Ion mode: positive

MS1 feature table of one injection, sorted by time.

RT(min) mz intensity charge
12.87 147.934 9.1e1 -
12.87 511.226 8.0e1 -
12.87 877.462 5.6e1 -
12.87 471.196 5.5e1 -
12.87 843.498 5.5e1 -
12.87 625.436 5.2e1 -
12.87 501.344 5.0e1 -
12.87 649.391 4.4e1 -
12.87 623.420 4.2e1 -
12.87 369.150 4.0e1 -
12.87 822.436 3.9e1 -
12.88 581.407 7.2e1 -
12.88 850.430 6.9e1 -
12.88 785.479 6.6e1 -
12.88 616.411 6.2e1 -
12.88 527.354 5.3e1 -
12.88 821.446 4.2e1 -
12.88 779.388 3.4e1 -
12.88 408.691 3.3e1 -
12.89 533.347 8.9e1 -
12.89 672.279 4.5e1 -
12.89 600.412 3.8e1 -
12.89 836.451 3.6e1 -
12.89 349.136 3.5e1 -
12.90 661.400 8.7e1 -
12.90 500.343 5.2e1 -
12.90 427.198 4.6e1 -
12.90 376.655 4.3e1 -
12.90 557.382 4.2e1 -
12.90 647.390 3.7e1 -
12.90 579.392 6.6e1 -
12.90 637.255 4.8e1 -
12.90 643.398 4.5e1 -
12.90 740.452 4.3e1 -
12.91 830.482 7.7e1 -
12.92 817.481 1.0e2 -
12.92 543.362 6.9e1 -
12.92 581.413 6.4e1 -
12.92 245.876 6.1e1 -
12.92 503.338 5.2e1 -
12.92 509.208 4.5e1 -
12.92 545.353 4.3e1 -
12.92 793.467 4.2e1 -
12.92 434.199 4.0e1 -
12.92 623.287 3.9e1 -
12.92 662.401 3.7e1 -
12.92 764.369 3.6e1 -
12.92 534.346 3.4e1 -
12.92 518.353 3.4e1 -
12.93 516.343 7.3e1 -
12.93 867.413 6.9e1 -
12.93 671.263 6.4e1 -
12.93 435.271 4.4e1 -
12.93 824.501 4.1e1 -
12.93 895.410 3.8e1 -
12.93 463.302 3.6e1 -
12.94 817.468 9.6e1 -
12.94 655.279 8.8e1 -
12.94 615.414 8.0e1 -
12.94 590.426 5.0e1 -
12.94 832.427 3.9e1 -
12.94 679.380 3.5e1 -
12.94 635.325 3.4e1 -
12.94 485.328 3.3e1 -
12.95 658.285 5.6e1 -
12.95 619.356 3.6e1 -
12.96 673.291 8.3e1 -
12.96 634.436 5.9e1 1
12.96 530.354 5.7e1 -
12.96 633.412 4.3e1 -
12.96 531.362 3.6e1 -
12.96 777.468 3.3e1 -
12.96 140.996 8.7e1 -
12.96 830.501 7.2e1 -
12.96 731.390 6.1e1 -
12.96 367.142 3.8e1 -
12.96 690.291 3.7e1 -
12.96 643.421 3.3e1 -
12.97 678.406 8.6e1 -
12.97 579.399 6.9e1 1
12.97 617.423 4.6e1 -
12.97 502.366 4.6e1 -
12.97 753.310 4.0e1 -
12.98 815.451 9.2e1 -
12.98 383.156 6.5e1 2
12.98 663.374 4.5e1 -
12.98 810.498 4.4e1 -
12.98 705.283 3.8e1 -
12.98 435.196 3.4e1 -
12.99 661.394 6.9e1 -
12.99 645.421 4.8e1 -
12.99 408.259 4.5e1 -
12.99 328.262 3.3e1 -
13.00 614.406 7.5e1 -
13.00 616.417 5.2e1 -
13.00 803.467 4.8e1 -
13.01 416.685 4.9e1 -
13.01 621.271 3.6e1 -
13.01 140.976 3.6e1 -
13.02 614.417 7.8e1 -
